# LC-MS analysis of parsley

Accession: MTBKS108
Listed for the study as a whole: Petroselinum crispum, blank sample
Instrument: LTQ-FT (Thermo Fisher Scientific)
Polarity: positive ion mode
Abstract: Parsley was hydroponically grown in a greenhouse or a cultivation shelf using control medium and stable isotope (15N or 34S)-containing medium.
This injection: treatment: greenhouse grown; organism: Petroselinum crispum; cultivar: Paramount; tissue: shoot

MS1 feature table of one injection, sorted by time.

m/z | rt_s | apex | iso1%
504.8715 | 673 | 3.1e4 | -
755.6325 | 673 | 3.1e4 | -
542.8275 | 673 | 3.1e4 | -
794.7115 | 673 | 3.0e4 | -
619.7047 | 673 | 2.9e4 | 57
710.7506 | 673 | 2.7e4 | -
610.7189 | 675 | 7.5e4 | -
670.6718 | 675 | 6.7e4 | 36
1048.4975 | 675 | 5.6e4 | 32
581.5776 | 675 | 4.6e4 | -
862.6028 | 675 | 4.5e4 | -
649.9993 | 675 | 4.4e4 | -
696.6788 | 675 | 4.2e4 | -
745.6473 | 675 | 3.7e4 | 53
787.6276 | 675 | 3.7e4 | 47
736.6649 | 675 | 3.4e4 | -
878.6735 | 675 | 3.1e4 | -
1132.4593 | 675 | 3.1e4 | -
420.9100 | 675 | 3.1e4 | -
618.7061 | 675 | 3.0e4 | -
528.7555 | 675 | 2.8e4 | -
881.5749 | 675 | 2.8e4 | -
552.5013 | 675 | 2.8e4 | -
626.7885 | 675 | 2.7e4 | -
795.6617 | 675 | 2.7e4 | -
711.6528 | 676 | 9.3e4 | -
753.6343 | 676 | 8.9e4 | -
837.5953 | 676 | 7.9e4 | 71
879.5775 | 676 | 7.3e4 | -
795.6147 | 676 | 7.2e4 | -
526.7575 | 676 | 6.7e4 | -
752.6350 | 676 | 6.7e4 | -
358.8347 | 676 | 6.1e4 | -
778.6418 | 676 | 5.7e4 | 20
585.7108 | 676 | 5.6e4 | -
442.7960 | 676 | 5.5e4 | -
612.7170 | 676 | 3.9e4 | -
836.5969 | 676 | 3.7e4 | -
921.5561 | 676 | 3.6e4 | -
946.5653 | 676 | 3.5e4 | -
703.6666 | 676 | 3.3e4 | 59
661.6859 | 676 | 3.3e4 | -
871.5895 | 676 | 3.1e4 | -
713.6521 | 676 | 3.1e4 | -
829.6073 | 676 | 3.1e4 | -
913.5699 | 676 | 2.8e4 | 73
660.6867 | 676 | 2.7e4 | -
168.9294 | 679 | 4.0e4 | -
526.1727 | 679 | 3.7e4 | -
840.5776 | 681 | 5.1e4 | 77
797.5966 | 681 | 2.9e4 | -
380.7745 | 683 | 1.3e5 | -
342.8186 | 683 | 1.3e5 | -
884.5421 | 683 | 1.1e5 | -
800.5820 | 683 | 1.0e5 | 24
718.6182 | 683 | 1.0e5 | -
632.6591 | 683 | 9.7e4 | -
678.6643 | 683 | 9.2e4 | -
629.6760 | 683 | 6.9e4 | -
630.6750 | 683 | 6.8e4 | 51
596.7010 | 683 | 6.4e4 | -
581.5688 | 683 | 6.2e4 | -
526.1834 | 683 | 6.1e4 | -
970.5031 | 683 | 6.1e4 | -
466.7341 | 683 | 6.0e4 | -
649.9861 | 683 | 5.5e4 | -
382.7728 | 683 | 4.6e4 | -
613.8795 | 683 | 4.5e4 | -
1052.4649 | 683 | 4.5e4 | -
671.6564 | 683 | 4.4e4 | -
882.5553 | 683 | 3.6e4 | 84
804.5766 | 683 | 3.6e4 | -
552.4913 | 683 | 3.5e4 | -
715.6355 | 683 | 3.4e4 | -
510.7417 | 683 | 3.3e4 | -
441.9955 | 683 | 3.2e4 | -
759.6003 | 683 | 3.1e4 | 60
426.7798 | 683 | 2.8e4 | -
587.6952 | 683 | 2.8e4 | -
758.6027 | 683 | 2.7e4 | -
716.6202 | 684 | 1.3e5 | -
886.5413 | 684 | 8.1e4 | -
672.6556 | 684 | 6.8e4 | 50
548.6973 | 684 | 6.3e4 | -
756.6168 | 684 | 5.6e4 | 63
1054.4646 | 684 | 5.4e4 | -
680.6624 | 684 | 5.1e4 | -
755.6182 | 684 | 5.0e4 | -
168.9299 | 684 | 4.9e4 | -
634.6571 | 684 | 4.8e4 | -
968.5036 | 684 | 4.2e4 | -
344.8166 | 684 | 3.5e4 | -
843.5613 | 684 | 3.5e4 | -
799.5960 | 684 | 3.2e4 | -
1138.4250 | 684 | 3.2e4 | -
924.5384 | 684 | 3.0e4 | 84
762.6248 | 684 | 3.0e4 | -
586.7097 | 684 | 2.9e4 | 44
588.6941 | 684 | 2.8e4 | -
713.6370 | 686 | 4.5e4 | -
650.0001 | 686 | 4.4e4 | -
526.1927 | 686 | 4.2e4 | -
480.4374 | 686 | 2.8e4 | -
962.5384 | 688 | 1.1e5 | 34
669.6727 | 688 | 1.0e5 | -
668.6736 | 688 | 9.8e4 | -
584.7120 | 688 | 6.8e4 | -
754.6331 | 688 | 5.9e4 | -
1046.4997 | 688 | 5.4e4 | -
208.8833 | 688 | 4.0e4 | -
921.5567 | 688 | 3.6e4 | -
542.7193 | 688 | 3.1e4 | -
458.7618 | 688 | 3.1e4 | -
189.1594 | 690 | 7.5e4 | -
630.6888 | 690 | 7.3e4 | -
546.7277 | 690 | 6.7e4 | -
622.6775 | 690 | 5.9e4 | 61
882.5733 | 690 | 5.7e4 | -
1381.1677 | 690 | 4.5e4 | -
875.5614 | 690 | 3.8e4 | -
966.5353 | 690 | 3.7e4 | -
620.6596 | 690 | 3.6e4 | -
874.5648 | 690 | 3.5e4 | -
378.8048 | 690 | 3.3e4 | -
663.6593 | 690 | 3.0e4 | -
532.7026 | 692 | 1.3e5 | -
616.6639 | 692 | 1.2e5 | -
618.6615 | 692 | 1.1e5 | -
702.6231 | 692 | 1.1e5 | -
448.7412 | 692 | 1.0e5 | -
700.6256 | 692 | 1.0e5 | -
786.5843 | 692 | 9.2e4 | -
870.5462 | 692 | 9.2e4 | -
534.7003 | 692 | 8.5e4 | -
784.5870 | 692 | 8.1e4 | -
364.7797 | 692 | 7.7e4 | -
954.5078 | 692 | 6.9e4 | -
450.7388 | 692 | 6.5e4 | -
714.6495 | 692 | 6.4e4 | -
462.7662 | 692 | 6.3e4 | -
868.5481 | 692 | 6.2e4 | -
208.8841 | 692 | 5.8e4 | -
168.9300 | 692 | 5.2e4 | -
872.5431 | 692 | 4.4e4 | -
952.5103 | 692 | 4.2e4 | -
704.6211 | 692 | 3.6e4 | -
788.5828 | 692 | 3.4e4 | -
626.6754 | 692 | 2.9e4 | -
748.6193 | 692 | 2.8e4 | -
366.7773 | 692 | 2.8e4 | -
189.1598 | 694 | 1.0e5 | -
189.1589 | 694 | 5.7e4 | -
536.6976 | 694 | 3.1e4 | -
302.9879 | 696 | 1.2e5 | -
601.7686 | 696 | 1.1e5 | -
517.8073 | 696 | 8.1e4 | -
219.0266 | 698 | 5.4e4 | -
292.9338 | 698 | 5.3e4 | -
342.0098 | 700 | 6.9e4 | -
418.9054 | 700 | 3.1e4 | -
147.0757 | 703 | 9.6e4 | -
369.0564 | 703 | 9.3e4 | -
613.8625 | 705 | 1.0e5 | -
1104.9379 | 705 | 8.4e4 | -
527.1479 | 705 | 5.8e4 | -
1004.4892 | 705 | 5.6e4 | -
565.1041 | 705 | 2.9e4 | -
502.2457 | 705 | 2.9e4 | -
368.0978 | 707 | 4.7e4 | -
623.2394 | 707 | 4.5e4 | -
578.2746 | 707 | 4.1e4 | -
562.5122 | 707 | 3.1e4 | -
846.0735 | 709 | 6.7e4 | -
604.2610 | 709 | 6.2e4 | -
610.5663 | 709 | 5.8e4 | -
441.9901 | 709 | 5.2e4 | -
611.6047 | 709 | 5.0e4 | -
751.7735 | 709 | 4.9e4 | -
789.2531 | 709 | 4.8e4 | -
840.1434 | 709 | 3.9e4 | -
356.4405 | 709 | 3.5e4 | -
293.1494 | 709 | 3.1e4 | -
382.0821 | 709 | 2.8e4 | -
517.7173 | 711 | 1.3e5 | -
581.5399 | 711 | 1.2e5 | -
526.1558 | 711 | 1.1e5 | -
552.4719 | 711 | 9.4e4 | -
658.3171 | 711 | 8.5e4 | -
519.2124 | 711 | 8.1e4 | 59
877.4211 | 711 | 8.0e4 | -
293.1408 | 711 | 7.8e4 | -
674.4836 | 711 | 7.6e4 | -
1122.3608 | 711 | 7.6e4 | -
756.3409 | 711 | 7.4e4 | 71
841.1260 | 711 | 7.3e4 | -
480.4913 | 711 | 7.1e4 | -
847.0699 | 711 | 6.5e4 | -
483.0732 | 711 | 6.5e4 | -
409.2359 | 711 | 5.6e4 | -
564.1440 | 711 | 4.7e4 | -
